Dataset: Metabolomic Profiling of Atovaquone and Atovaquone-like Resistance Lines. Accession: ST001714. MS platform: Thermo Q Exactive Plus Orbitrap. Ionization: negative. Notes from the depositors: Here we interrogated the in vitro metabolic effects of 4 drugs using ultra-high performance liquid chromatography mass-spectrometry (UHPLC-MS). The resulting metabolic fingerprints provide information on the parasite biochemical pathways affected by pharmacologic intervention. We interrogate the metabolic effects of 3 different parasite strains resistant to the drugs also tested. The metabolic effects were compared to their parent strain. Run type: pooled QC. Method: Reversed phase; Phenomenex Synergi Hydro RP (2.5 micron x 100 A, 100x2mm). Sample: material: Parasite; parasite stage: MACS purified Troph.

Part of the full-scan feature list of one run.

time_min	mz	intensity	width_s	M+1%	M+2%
18.62	264.137	9.9e4	11	-	-
18.62	382.260	9.2e4	6	-	-
18.63	352.250	9.2e4	7	-	-
18.64	305.173	3.7e5	5	18	-
18.64	303.193	1.5e5	12	-	-
18.65	441.334	3.4e5	5	25	-
18.65	300.182	3.0e5	30	18	-
18.65	481.401	2.3e5	8	32	-
18.65	370.224	1.9e5	8	21	-
18.65	426.323	1.6e5	8	-	-
18.65	404.227	1.4e5	8	-	-
18.65	410.291	1.0e5	6	-	-
18.66	424.307	3.1e5	6	24	-
18.66	511.375	1.6e5	35	30	-
18.66	457.402	9.5e4	22	-	-
18.67	425.339	6.2e5	6	23	-
18.67	269.140	1.8e5	7	-	-
18.67	442.318	1.2e5	9	-	-
18.69	318.184	1.3e5	9	-	-
18.69	371.292	1.2e5	12	23	-
18.69	582.449	9.7e4	14	-	-
18.69	565.423	9.1e4	5	-	-
18.70	283.239	2.5e5	7	19	-
18.70	388.233	2.5e5	8	17	-
18.70	319.216	2.1e5	7	21	32
18.70	510.391	2.0e5	7	33	-
18.70	351.229	9.3e4	11	-	-
18.71	326.198	5.3e5	14	18	-
18.71	327.229	5.0e5	8	18	-
18.71	371.256	3.6e5	9	22	-
18.71	298.166	1.9e5	12	14	-
18.71	317.208	1.6e5	7	-	-
18.71	427.986	1.4e5	5	-	-
18.71	293.187	1.3e5	10	-	-
18.71	461.182	1.3e5	7	26	-
18.71	387.236	1.2e5	8	-	-
18.71	387.323	1.0e5	7	-	-
18.73	373.263	2.5e5	5	24	30
18.74	366.302	6.6e5	6	23	-
18.74	397.307	6.5e5	7	25	-
18.74	251.213	2.1e5	7	16	-
18.74	311.234	2.1e5	30	23	-
18.74	310.275	1.8e5	6	-	-
18.74	337.287	1.7e5	7	23	-
18.74	564.439	1.1e5	7	34	-
18.74	347.211	9.9e4	6	-	-
18.74	262.145	9.6e4	7	-	-
18.75	338.198	1.2e5	34	-	-
18.75	316.232	9.6e4	15	-	-
18.76	342.302	5.4e5	8	21	-
18.76	252.197	2.9e5	12	17	-
18.76	255.208	1.8e5	15	14	-
18.77	251.096	1.7e5	6	-	-
18.77	308.260	1.1e5	6	-	-
18.78	302.197	5.7e5	7	17	-
18.78	345.240	1.4e5	22	-	-
18.79	445.187	6.2e5	6	26	-
18.79	335.211	3.5e5	8	17	35
18.79	542.418	1.7e5	5	30	-
18.79	271.203	1.0e5	21	-	-
18.79	527.407	9.2e4	7	-	-
18.80	315.229	5.2e5	22	-	-
18.80	334.250	5.0e5	6	22	-
18.80	469.329	3.5e5	8	23	-
18.80	485.360	3.3e5	5	25	-
18.80	324.179	2.8e5	6	13	-
18.80	937.242	2.2e5	15	52	-
18.80	384.240	2.0e5	18	-	-
18.80	541.386	1.6e5	6	26	-
18.80	524.407	1.5e5	5	31	-
18.80	508.376	1.4e5	7	27	-
18.80	301.250	1.3e5	6	-	-
18.80	561.402	1.0e5	7	35	33
18.80	577.434	9.9e4	5	-	-
18.80	598.444	9.2e4	6	31	-
18.81	348.201	4.0e5	8	13	32
18.81	368.317	3.6e5	7	23	-
18.81	347.205	2.1e5	7	-	-
18.81	317.200	1.7e5	7	17	39
18.81	318.192	1.6e5	7	-	-
18.81	250.218	1.2e5	6	-	-
18.82	329.245	5.9e5	8	19	-
18.82	553.386	3.2e5	5	28	-
18.82	537.355	1.6e5	7	32	-
18.83	621.413	1.0e5	5	-	-
18.84	416.227	2.4e5	7	-	-
18.84	392.206	1.7e5	8	24	-
18.84	308.187	1.4e5	15	-	-
18.84	434.311	1.3e5	6	21	-
18.84	415.231	1.1e5	7	-	-
18.85	294.171	2.6e5	10	17	-
18.85	372.220	2.5e5	7	16	19
18.85	319.216	2.4e5	6	13	26
18.85	357.276	2.2e5	8	22	-
18.87	365.245	4.4e5	6	24	-
18.88	381.276	4.2e5	8	20	-
18.88	444.973	3.3e5	5	9	-
18.88	362.255	1.7e5	8	22	-
18.88	471.344	1.6e5	16	24	-
18.88	269.140	1.5e5	8	-	-
18.89	374.309	6.9e5	6	18	5
18.89	286.203	4.2e5	21	17	-
18.89	418.316	1.8e5	6	-	-
18.89	373.312	1.6e5	5	-	-
18.89	346.260	1.1e5	12	-	-
18.89	295.155	9.9e4	6	-	-
18.90	541.459	2.1e5	5	40	-
18.90	267.160	2.0e5	14	-	-
18.90	394.294	1.9e5	6	19	-
18.90	332.244	1.6e5	6	-	-
18.91	455.313	3.4e5	7	22	-
18.91	395.328	3.0e5	6	22	-
18.91	275.187	2.0e5	8	19	-
18.91	264.137	1.7e5	6	-	-
18.91	330.184	1.2e5	6	-	-
18.92	579.511	3.1e5	4	41	-
18.92	304.213	1.4e5	8	-	-
18.92	384.312	1.2e5	13	-	-
18.92	382.260	1.1e5	7	-	-
18.92	577.423	1.1e5	6	-	-
18.92	303.193	1.0e5	8	-	-
18.93	354.265	3.6e5	6	22	-
18.93	521.360	1.6e5	8	-	-
18.93	408.312	1.4e5	6	31	-
18.94	493.365	4.8e5	6	31	-
18.94	304.187	1.3e5	6	-	-
18.95	344.244	7.4e5	25	18	-
18.95	300.218	6.8e5	11	18	-
18.95	302.189	3.7e5	6	-	-
18.95	550.386	1.6e5	10	28	-
18.95	521.396	1.5e5	5	29	-
18.96	353.281	4.5e5	8	20	-
18.96	385.307	4.1e5	7	22	-
18.96	328.213	3.6e5	66	-	-
18.96	509.396	3.2e5	6	27	-
18.96	399.250	2.2e5	9	21	-
18.96	323.234	1.9e5	13	21	-
18.96	320.200	1.4e5	15	-	-
18.96	426.323	1.3e5	8	28	-
18.96	537.391	1.3e5	7	-	-
18.96	381.240	1.1e5	42	-	-
18.96	451.318	1.0e5	8	-	-
18.96	343.224	1.0e5	12	-	-
18.98	316.249	6.8e5	7	19	-
18.98	284.223	5.1e5	21	17	-
18.98	374.245	2.4e5	5	29	-
18.98	525.391	1.6e5	5	-	-
18.98	285.218	1.4e5	31	-	-
18.98	308.235	1.2e5	6	-	-
18.99	434.266	4.2e5	5	26	-
18.99	357.240	3.4e5	14	20	-
18.99	522.355	2.6e5	10	31	-
18.99	407.256	1.9e5	8	27	-
18.99	253.145	1.8e5	6	-	-
18.99	372.239	1.6e5	24	23	-
18.99	456.017	9.7e4	5	-	-
19.00	314.234	3.4e5	8	19	-
19.00	526.386	1.9e5	12	-	-
19.01	331.180	2.5e5	10	21	30
19.02	330.229	4.6e5	8	17	-
19.02	355.224	3.3e5	12	20	-
19.02	318.229	2.4e5	8	17	-
19.02	460.029	1.2e5	5	-	-
19.03	402.007	4.8e5	5	8	-
19.03	444.054	2.5e5	5	-	-
19.03	352.250	1.9e5	8	-	-
19.03	592.397	1.6e5	5	35	-
19.03	391.978	1.5e5	6	-	-
19.03	370.224	1.2e5	19	-	-
19.03	467.611	9.2e4	32	-	-
19.05	402.212	4.1e5	6	16	-
19.05	309.171	2.3e5	10	21	-
19.05	401.215	1.9e5	6	-	-
19.05	378.190	1.2e5	6	-	-
19.06	309.219	4.5e5	7	19	-
19.06	278.176	2.8e5	18	19	-
19.06	335.211	2.5e5	10	16	35
19.06	311.975	2.5e5	5	-	-
19.06	368.245	1.9e5	24	-	-
19.06	318.192	1.7e5	6	18	-
19.06	467.109	1.7e5	32	-	-
19.06	366.229	1.6e5	39	20	-
19.06	596.428	1.5e5	7	37	-
19.06	579.402	1.5e5	13	31	-
19.06	346.224	1.4e5	9	-	-
19.06	349.226	1.4e5	6	-	-
19.06	590.370	1.3e5	4	-	-
19.06	258.207	1.3e5	7	-	-
19.06	399.201	1.1e5	5	-	-
19.06	372.220	9.7e4	6	-	-
19.07	283.239	6.2e5	6	18	-
19.07	319.216	3.6e5	6	18	38
19.07	645.460	3.2e5	5	36	-
19.07	935.226	3.1e5	38	48	-
19.07	371.292	3.1e5	6	22	-
19.07	423.323	2.9e5	13	28	-
19.07	313.250	2.1e5	6	20	-
19.07	418.316	1.9e5	8	22	-
19.07	394.294	1.7e5	8	-	-
19.07	596.538	1.6e5	5	39	-
